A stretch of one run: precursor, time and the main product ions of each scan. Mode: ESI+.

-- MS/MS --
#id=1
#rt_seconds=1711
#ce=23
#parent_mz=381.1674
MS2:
67.0893 (6.8)
71.0430 (6.6)
107.0826 (6.8)
170.1955 (6.3)
186.1605 (6.8)
228.9628 (11.5)
309.1406 (7.2)
381.1670 (100.0)

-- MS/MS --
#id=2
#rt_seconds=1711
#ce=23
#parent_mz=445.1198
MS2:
67.0966 (52.1)
127.1653 (43.8)
127.9518 (55.4)
202.0890 (100.0)
232.7455 (46.4)
328.7743 (48.0)
350.6549 (49.0)

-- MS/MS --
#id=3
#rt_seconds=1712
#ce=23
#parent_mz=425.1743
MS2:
50.9666 (22.2)
116.9447 (20.1)
197.9186 (20.3)
202.0777 (100.0)
228.9685 (34.8)
425.1753 (81.1)

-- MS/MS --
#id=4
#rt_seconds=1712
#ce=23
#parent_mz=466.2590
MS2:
69.0399 (13.7)
129.8969 (15.0)
135.1585 (13.7)
144.9069 (17.2)
202.0778 (100.0)
228.9576 (15.4)
228.9707 (17.9)
290.1047 (17.5)
328.0613 (16.2)
357.8759 (15.5)
408.1954 (16.1)
427.8011 (17.3)

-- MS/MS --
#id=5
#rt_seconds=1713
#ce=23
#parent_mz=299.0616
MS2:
65.0285 (19.4)
73.0345 (23.4)
77.8850 (20.6)
100.9454 (19.7)
120.8775 (22.5)
202.0777 (96.6)
225.1276 (20.8)
228.9602 (100.0)
228.9759 (45.4)

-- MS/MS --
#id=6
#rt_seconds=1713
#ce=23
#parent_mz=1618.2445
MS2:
152.5250 (25.0)
162.4051 (24.1)
163.7632 (24.8)
186.9189 (25.5)
190.7568 (28.9)
202.0779 (100.0)
227.8969 (31.9)
243.0048 (27.0)
322.6442 (27.8)
456.1354 (29.1)
473.6907 (24.4)
486.3943 (25.7)
727.1265 (27.7)
1313.8579 (25.2)

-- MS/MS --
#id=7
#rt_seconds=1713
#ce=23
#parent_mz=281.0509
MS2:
168.8992 (18.9)
185.2052 (16.7)
202.0780 (100.0)
210.9670 (19.0)
281.0513 (85.3)

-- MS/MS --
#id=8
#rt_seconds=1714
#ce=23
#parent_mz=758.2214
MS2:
149.0450 (10.7)
167.0557 (6.6)
182.1937 (5.9)
202.0778 (24.4)
221.0849 (12.2)
225.0435 (9.2)
228.9647 (8.6)
239.0955 (18.2)
281.0514 (27.5)
299.0616 (100.0)
341.0183 (8.3)
355.0698 (44.5)
359.0289 (37.4)
415.0366 (48.9)
429.0886 (63.6)
475.0048 (7.2)
503.1077 (44.7)
758.2196 (6.1)

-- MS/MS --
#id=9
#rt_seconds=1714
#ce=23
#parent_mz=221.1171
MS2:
71.0229 (7.5)
79.8883 (7.1)
90.9769 (34.5)
92.9271 (8.3)
162.0036 (8.1)
221.1171 (100.0)

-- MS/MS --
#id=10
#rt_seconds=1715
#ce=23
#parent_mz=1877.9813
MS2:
168.6456 (79.2)
188.8459 (74.7)
192.7144 (85.6)
207.2857 (78.5)
228.9712 (84.0)
229.5881 (99.6)
242.9740 (81.7)
265.4815 (69.2)
269.2586 (71.0)
356.0543 (71.0)
395.0210 (85.7)
406.1487 (74.3)
615.6785 (100.0)
709.2058 (80.4)

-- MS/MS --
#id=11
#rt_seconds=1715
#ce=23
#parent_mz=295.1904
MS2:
69.9054 (56.4)
70.0392 (67.5)
111.1223 (65.6)
164.9207 (100.0)
228.9624 (70.8)

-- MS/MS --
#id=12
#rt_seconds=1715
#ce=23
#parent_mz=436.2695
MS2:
54.9773 (84.5)
58.8893 (80.9)
88.9781 (88.7)
101.8628 (84.8)
114.1537 (83.4)
117.1057 (76.6)
137.1434 (78.8)
201.1834 (76.4)
228.9628 (100.0)
326.2924 (81.5)
362.8036 (83.4)
377.3714 (84.7)
381.1728 (86.6)

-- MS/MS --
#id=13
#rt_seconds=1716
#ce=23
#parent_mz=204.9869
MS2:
63.9357 (11.8)
88.9782 (19.2)
139.0805 (10.6)
204.9872 (100.0)

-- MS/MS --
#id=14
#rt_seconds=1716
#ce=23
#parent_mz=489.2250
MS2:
60.9506 (7.3)
62.0527 (6.5)
138.8346 (6.7)
228.9667 (9.1)
353.9100 (7.8)
489.2251 (100.0)

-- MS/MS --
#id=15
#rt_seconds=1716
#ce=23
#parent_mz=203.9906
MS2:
51.0717 (21.6)
88.9783 (25.3)
89.0713 (24.5)
144.9881 (25.5)
203.9908 (100.0)

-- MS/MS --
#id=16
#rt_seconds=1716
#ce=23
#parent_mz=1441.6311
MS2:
170.0294 (85.1)
424.3505 (73.9)
458.9097 (86.9)
492.2099 (70.3)
563.5183 (79.1)
590.4075 (81.3)
682.9308 (100.0)
789.4406 (79.5)

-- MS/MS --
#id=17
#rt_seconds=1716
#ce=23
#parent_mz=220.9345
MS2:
66.8842 (17.7)
90.9766 (100.0)
101.0761 (17.5)
202.0656 (37.7)

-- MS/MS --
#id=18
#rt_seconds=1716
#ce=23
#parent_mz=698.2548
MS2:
161.1282 (97.8)
183.8251 (86.5)
282.9790 (90.7)
425.4719 (100.0)

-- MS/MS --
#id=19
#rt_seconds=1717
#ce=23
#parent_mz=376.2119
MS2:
64.3012 (35.6)
66.8444 (42.8)
79.3622 (36.4)
103.5113 (38.6)
104.3787 (40.5)
136.4079 (42.9)
139.0290 (41.8)
168.5928 (39.5)
201.2813 (38.6)
202.0890 (78.4)
228.9643 (100.0)

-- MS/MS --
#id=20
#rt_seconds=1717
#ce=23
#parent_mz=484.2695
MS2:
61.0262 (49.5)
81.9939 (50.5)
96.0643 (52.6)
202.0657 (95.9)
202.0890 (100.0)
228.9659 (76.6)
274.0403 (56.3)

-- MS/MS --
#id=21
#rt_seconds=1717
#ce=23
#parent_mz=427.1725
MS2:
50.9769 (17.8)
59.9900 (16.9)
96.0082 (19.4)
141.9859 (19.0)
295.7228 (19.5)
427.1727 (100.0)

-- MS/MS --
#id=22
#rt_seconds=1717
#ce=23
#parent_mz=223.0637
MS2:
76.9466 (18.4)
127.8591 (20.5)
199.7677 (18.2)
221.1096 (19.4)
223.0638 (100.0)

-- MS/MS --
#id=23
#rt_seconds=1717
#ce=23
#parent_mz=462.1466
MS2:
63.0497 (51.0)
66.9372 (56.5)
76.9343 (48.9)
81.0591 (63.6)
97.9711 (48.0)
150.9086 (50.4)
202.0892 (100.0)
230.2336 (53.0)
258.3019 (55.2)
259.8011 (61.0)
332.9428 (49.1)

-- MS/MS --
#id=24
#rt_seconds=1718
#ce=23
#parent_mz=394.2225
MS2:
51.3198 (84.4)
53.0464 (85.9)
54.6231 (81.1)
59.5645 (88.8)
61.6759 (89.0)
82.3899 (86.1)
103.2662 (84.8)
120.4310 (94.2)
358.5679 (100.0)
367.7188 (84.7)

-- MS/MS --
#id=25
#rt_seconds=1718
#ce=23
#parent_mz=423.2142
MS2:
77.0840 (8.3)
135.1390 (9.8)
178.1282 (10.3)
202.0889 (19.8)
228.9628 (17.7)
423.2141 (100.0)

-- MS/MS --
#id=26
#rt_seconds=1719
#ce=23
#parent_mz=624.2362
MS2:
77.2264 (83.5)
77.3014 (73.5)
92.4580 (82.4)
118.6612 (100.0)
124.7658 (78.8)
197.5873 (77.0)
199.9169 (74.5)
217.5668 (96.9)
395.9630 (84.6)
547.1414 (87.5)

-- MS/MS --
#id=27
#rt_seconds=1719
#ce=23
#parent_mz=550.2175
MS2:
116.1452 (67.5)
136.8884 (67.4)
174.7870 (66.5)
200.8699 (63.1)
202.0891 (100.0)
228.9704 (82.1)

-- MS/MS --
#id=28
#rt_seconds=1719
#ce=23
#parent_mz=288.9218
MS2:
57.0886 (61.8)
80.0922 (51.1)
89.0256 (63.9)
90.9767 (79.9)
98.0492 (63.2)
116.0432 (56.9)
228.9682 (100.0)

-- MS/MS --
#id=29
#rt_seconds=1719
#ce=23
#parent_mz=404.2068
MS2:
198.9949 (25.0)
228.9563 (34.1)
228.9694 (100.0)
338.8904 (27.1)
396.1730 (27.7)

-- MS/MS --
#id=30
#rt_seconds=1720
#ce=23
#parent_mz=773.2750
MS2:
183.8439 (14.3)
228.9628 (100.0)
313.8242 (14.5)
442.1976 (14.2)
528.4722 (18.1)
532.8278 (14.3)
538.9306 (17.2)
624.6726 (15.9)

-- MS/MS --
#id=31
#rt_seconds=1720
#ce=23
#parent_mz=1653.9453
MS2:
160.6337 (90.4)
167.6092 (100.0)
223.8270 (84.6)
249.7032 (85.1)
326.6931 (78.2)
570.7512 (75.9)
585.1827 (82.6)
689.8512 (92.2)

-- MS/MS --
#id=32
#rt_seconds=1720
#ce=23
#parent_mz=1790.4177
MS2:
159.7423 (14.6)
180.1147 (13.2)
228.9655 (100.0)
309.2343 (16.4)
452.3499 (15.1)
507.5316 (13.8)
1243.5863 (15.4)
1286.6210 (16.7)
1338.7217 (19.0)
1550.5173 (17.1)

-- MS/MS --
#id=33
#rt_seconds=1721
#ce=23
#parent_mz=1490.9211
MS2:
168.0299 (88.9)
234.1986 (92.0)
254.0191 (90.8)
281.0603 (78.9)
300.1126 (76.8)
322.9223 (87.9)
324.7932 (82.4)
384.4002 (98.8)
410.4221 (81.3)
430.8943 (86.2)
480.9644 (82.0)
1426.3837 (100.0)

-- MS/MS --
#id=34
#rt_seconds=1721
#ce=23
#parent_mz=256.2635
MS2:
228.9622 (0.9)
256.2634 (100.0)

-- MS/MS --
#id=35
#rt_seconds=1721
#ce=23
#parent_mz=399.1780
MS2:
52.3327 (2.3)
58.8786 (1.8)
61.6033 (2.0)
96.7209 (1.9)
119.3303 (1.9)
126.0703 (1.8)
228.9675 (3.8)
399.1777 (100.0)

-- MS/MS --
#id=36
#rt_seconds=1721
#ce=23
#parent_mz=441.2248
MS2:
50.0069 (3.7)
63.9118 (3.9)
66.9014 (3.8)
67.0675 (3.7)
108.8482 (3.9)
108.9455 (3.2)
123.1191 (3.3)
212.9930 (3.7)
228.9694 (7.1)
344.3594 (3.5)
377.3279 (3.4)
441.2249 (100.0)

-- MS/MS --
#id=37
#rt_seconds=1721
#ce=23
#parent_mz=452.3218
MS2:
56.1662 (31.0)
83.3857 (29.0)
92.4823 (34.6)
122.9255 (28.9)
125.6151 (26.6)
224.5545 (26.5)
228.9688 (100.0)

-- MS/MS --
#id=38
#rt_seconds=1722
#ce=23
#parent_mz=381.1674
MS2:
50.0723 (5.3)
51.0105 (5.8)
202.0890 (11.2)
228.9695 (6.2)
278.8367 (5.6)
381.1674 (100.0)

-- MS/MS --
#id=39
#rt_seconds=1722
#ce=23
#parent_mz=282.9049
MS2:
64.0355 (48.2)
84.9100 (53.2)
108.9998 (60.7)
112.9715 (57.6)
120.1010 (53.7)
202.0657 (100.0)
228.9715 (51.3)

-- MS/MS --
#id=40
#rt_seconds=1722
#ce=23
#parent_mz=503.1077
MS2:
59.0658 (21.2)
144.1418 (22.7)
202.0428 (23.7)
202.0656 (44.8)
228.9582 (100.0)
228.9745 (82.9)
281.0518 (27.5)
299.0623 (55.8)
315.9614 (23.4)
336.6596 (30.9)
415.0363 (31.4)
430.0382 (22.1)
487.9822 (23.1)

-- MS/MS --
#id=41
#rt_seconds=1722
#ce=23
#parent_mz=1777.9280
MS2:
163.3688 (83.7)
201.6517 (79.7)
216.6879 (84.2)
228.9631 (95.9)
233.7316 (82.5)
239.4880 (88.9)
242.3425 (92.5)
244.6599 (96.7)
255.7243 (82.6)
272.7266 (78.9)
385.6729 (88.4)
459.5598 (89.0)
468.9115 (77.9)
495.9932 (78.0)
536.7338 (76.5)
586.1412 (76.8)
633.9949 (90.7)
1567.8143 (100.0)

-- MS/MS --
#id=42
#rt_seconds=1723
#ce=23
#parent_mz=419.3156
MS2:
54.9707 (86.9)
114.8997 (86.0)
240.1760 (100.0)
270.8060 (83.9)
393.4485 (97.4)

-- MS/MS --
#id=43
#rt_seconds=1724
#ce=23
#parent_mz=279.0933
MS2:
58.9615 (4.2)
116.0871 (4.2)
228.9700 (5.4)
240.7482 (4.2)
279.0932 (100.0)

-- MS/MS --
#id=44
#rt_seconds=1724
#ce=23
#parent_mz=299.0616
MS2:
75.9143 (65.0)
156.1075 (67.7)
216.9492 (68.1)
225.1274 (100.0)
228.9635 (92.3)
299.0630 (73.0)

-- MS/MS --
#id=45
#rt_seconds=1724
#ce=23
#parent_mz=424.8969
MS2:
213.9192 (81.0)
356.8792 (100.0)

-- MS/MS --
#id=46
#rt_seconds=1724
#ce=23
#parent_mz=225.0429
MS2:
60.9761 (18.5)
63.0497 (15.9)
63.0563 (16.8)
141.8418 (17.6)
216.1689 (16.9)
225.0432 (100.0)

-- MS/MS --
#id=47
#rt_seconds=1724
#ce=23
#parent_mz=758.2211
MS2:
80.9479 (5.2)
149.0452 (11.8)
167.0558 (8.4)
221.0844 (21.1)
225.0435 (14.0)
239.0952 (16.5)
281.0514 (34.9)
295.1035 (6.0)
299.0617 (100.0)
341.0184 (13.1)
355.0698 (35.4)
359.0285 (24.3)
369.1225 (5.7)
415.0364 (39.4)
429.0886 (58.4)
503.1068 (44.0)
753.4695 (5.2)
758.2245 (5.4)

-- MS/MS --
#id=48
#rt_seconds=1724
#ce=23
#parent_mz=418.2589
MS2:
113.1151 (39.3)
228.9658 (100.0)
269.0993 (36.3)
304.1118 (38.2)
354.2609 (49.3)
356.2349 (43.8)

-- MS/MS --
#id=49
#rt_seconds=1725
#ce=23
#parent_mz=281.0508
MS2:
202.0889 (26.4)
207.9648 (14.7)
228.9628 (100.0)
281.0508 (34.2)

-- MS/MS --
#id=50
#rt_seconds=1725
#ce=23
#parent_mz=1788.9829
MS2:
175.9509 (63.5)
194.8969 (64.7)
201.2748 (64.4)
202.0658 (100.0)
317.8177 (70.4)
349.5810 (90.1)
357.3237 (76.0)
380.3242 (62.9)
411.2737 (73.6)
462.4261 (66.9)
473.8272 (64.4)
553.8008 (65.4)
807.3455 (83.0)
823.0193 (77.7)
882.5674 (77.4)
962.2443 (86.0)
1283.9597 (71.5)

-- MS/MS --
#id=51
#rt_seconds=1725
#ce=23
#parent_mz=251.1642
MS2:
50.8957 (31.9)
89.9767 (28.9)
126.9999 (26.7)
135.0807 (33.4)
200.8810 (29.2)
228.9602 (39.3)
228.9721 (40.0)
251.1641 (100.0)

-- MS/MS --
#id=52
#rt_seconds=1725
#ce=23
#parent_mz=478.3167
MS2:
65.0274 (58.5)
71.9088 (59.2)
78.0207 (58.5)
161.0423 (56.6)
202.0891 (100.0)

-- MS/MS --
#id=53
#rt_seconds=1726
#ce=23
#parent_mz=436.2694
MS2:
63.9890 (57.1)
114.9315 (51.5)
118.0140 (54.8)
124.8805 (52.0)
202.0891 (100.0)
228.9613 (63.4)
240.8207 (59.4)

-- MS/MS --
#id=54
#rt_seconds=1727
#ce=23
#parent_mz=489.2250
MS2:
153.0360 (5.5)
196.8288 (5.2)
228.9677 (10.2)
489.2246 (100.0)

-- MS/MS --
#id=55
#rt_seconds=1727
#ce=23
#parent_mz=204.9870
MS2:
55.0211 (8.5)
58.9697 (10.6)
88.9782 (25.6)
204.9866 (100.0)

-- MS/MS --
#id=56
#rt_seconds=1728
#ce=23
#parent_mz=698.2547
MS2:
77.9366 (17.3)
88.9779 (20.5)
100.1255 (18.1)
109.9835 (16.5)
202.0777 (100.0)
228.9715 (20.4)
485.1369 (20.5)
674.0593 (17.3)

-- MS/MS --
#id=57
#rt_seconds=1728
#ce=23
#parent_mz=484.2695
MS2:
86.1220 (16.8)
94.0753 (17.2)
140.0606 (15.4)
149.9752 (16.4)
164.1384 (14.5)
202.0775 (100.0)
203.0834 (17.3)
465.5168 (15.7)
484.2749 (23.5)

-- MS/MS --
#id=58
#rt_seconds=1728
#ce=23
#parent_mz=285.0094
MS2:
72.0719 (13.0)
76.9597 (13.9)
144.0899 (15.2)
202.0777 (100.0)
203.0816 (13.6)
218.1460 (15.4)
228.9678 (13.3)
231.8302 (17.1)
270.0323 (16.2)

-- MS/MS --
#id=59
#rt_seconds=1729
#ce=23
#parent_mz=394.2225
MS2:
101.1292 (16.2)
202.0780 (100.0)
228.9685 (23.6)

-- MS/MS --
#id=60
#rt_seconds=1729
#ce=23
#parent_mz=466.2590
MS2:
62.9177 (17.1)
202.0775 (100.0)
228.9668 (34.6)
378.0991 (16.8)
459.5394 (17.7)

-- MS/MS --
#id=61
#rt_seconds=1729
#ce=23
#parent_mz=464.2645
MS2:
202.0775 (100.0)
203.0808 (21.3)
215.1608 (16.8)
327.9809 (18.4)

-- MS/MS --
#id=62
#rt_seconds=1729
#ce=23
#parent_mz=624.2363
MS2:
79.9616 (15.9)
98.9392 (15.2)
169.1557 (16.6)
175.8891 (16.0)
202.0779 (100.0)
207.9842 (18.0)
264.7200 (15.5)

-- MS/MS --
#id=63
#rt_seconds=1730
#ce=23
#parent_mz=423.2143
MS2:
195.1260 (10.0)
196.9057 (9.0)
202.0478 (10.3)
202.0778 (53.0)
203.0818 (8.0)
226.0746 (10.4)
289.3232 (7.7)
371.7871 (8.0)
423.2144 (100.0)

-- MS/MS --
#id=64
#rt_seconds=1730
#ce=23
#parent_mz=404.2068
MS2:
58.0070 (47.5)
228.9638 (100.0)
302.2117 (43.8)

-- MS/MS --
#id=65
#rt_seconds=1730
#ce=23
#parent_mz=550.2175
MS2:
71.9251 (82.8)
178.1962 (74.9)
210.7891 (64.9)
228.9661 (100.0)
469.7051 (63.6)

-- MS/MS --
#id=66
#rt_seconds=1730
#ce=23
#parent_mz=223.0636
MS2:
83.9861 (18.2)
106.9223 (22.4)
116.0755 (19.0)
158.1444 (18.7)
176.8092 (20.5)
223.0631 (100.0)

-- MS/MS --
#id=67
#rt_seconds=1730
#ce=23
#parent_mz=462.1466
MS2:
61.9231 (71.3)
167.1186 (100.0)
272.1620 (73.1)
276.3079 (79.5)
277.0184 (73.3)
312.8221 (76.2)

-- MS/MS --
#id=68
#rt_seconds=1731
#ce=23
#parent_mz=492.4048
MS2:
66.0526 (64.1)
75.8937 (74.1)
79.0045 (83.6)
87.0640 (73.0)
98.1289 (75.7)
217.1335 (62.6)
228.9603 (100.0)
282.3398 (70.0)
338.0403 (70.7)

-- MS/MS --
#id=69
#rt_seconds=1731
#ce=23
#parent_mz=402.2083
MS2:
71.9812 (78.6)
78.9400 (86.0)
99.9291 (93.0)
125.9598 (84.3)
139.1703 (87.7)
242.1622 (100.0)
356.2397 (76.3)

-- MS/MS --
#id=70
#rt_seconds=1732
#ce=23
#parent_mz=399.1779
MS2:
57.9141 (1.9)
228.9660 (3.4)
252.2543 (2.1)
348.4014 (2.3)
399.1777 (100.0)

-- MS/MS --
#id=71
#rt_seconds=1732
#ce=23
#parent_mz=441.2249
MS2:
74.0152 (2.8)
84.9253 (3.6)
86.0963 (3.1)
96.9274 (3.4)
112.0162 (3.2)
139.9113 (3.0)
228.9669 (4.7)
241.0036 (3.4)
329.9398 (3.3)
441.2243 (100.0)

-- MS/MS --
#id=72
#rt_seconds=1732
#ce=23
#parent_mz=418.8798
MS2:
100.2465 (11.9)
136.6167 (11.4)
149.1664 (11.1)
161.5602 (12.6)
190.7784 (11.8)
225.5113 (11.9)
228.9658 (100.0)
255.6700 (12.5)

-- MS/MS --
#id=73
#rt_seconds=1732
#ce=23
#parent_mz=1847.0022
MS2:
223.9857 (93.8)
382.5117 (89.5)
432.8839 (89.5)
463.9988 (97.2)
466.5017 (90.6)
663.7628 (98.8)
1048.1809 (100.0)

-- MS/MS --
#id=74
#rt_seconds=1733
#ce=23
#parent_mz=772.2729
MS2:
80.9480 (76.3)
82.9453 (88.5)
136.8549 (60.9)
154.9820 (58.2)
202.0886 (100.0)

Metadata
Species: Homo sapiens
Acquired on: Thermo Orbitrap Exploris 240
Preparation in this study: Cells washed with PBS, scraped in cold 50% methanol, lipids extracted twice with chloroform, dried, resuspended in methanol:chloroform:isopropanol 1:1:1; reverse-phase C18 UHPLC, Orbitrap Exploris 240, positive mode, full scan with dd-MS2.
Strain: HFF-hTERT fibroblasts
Material: cultured fibroblast cells
Treatment: mock infection
Time: 24 hours post infection
This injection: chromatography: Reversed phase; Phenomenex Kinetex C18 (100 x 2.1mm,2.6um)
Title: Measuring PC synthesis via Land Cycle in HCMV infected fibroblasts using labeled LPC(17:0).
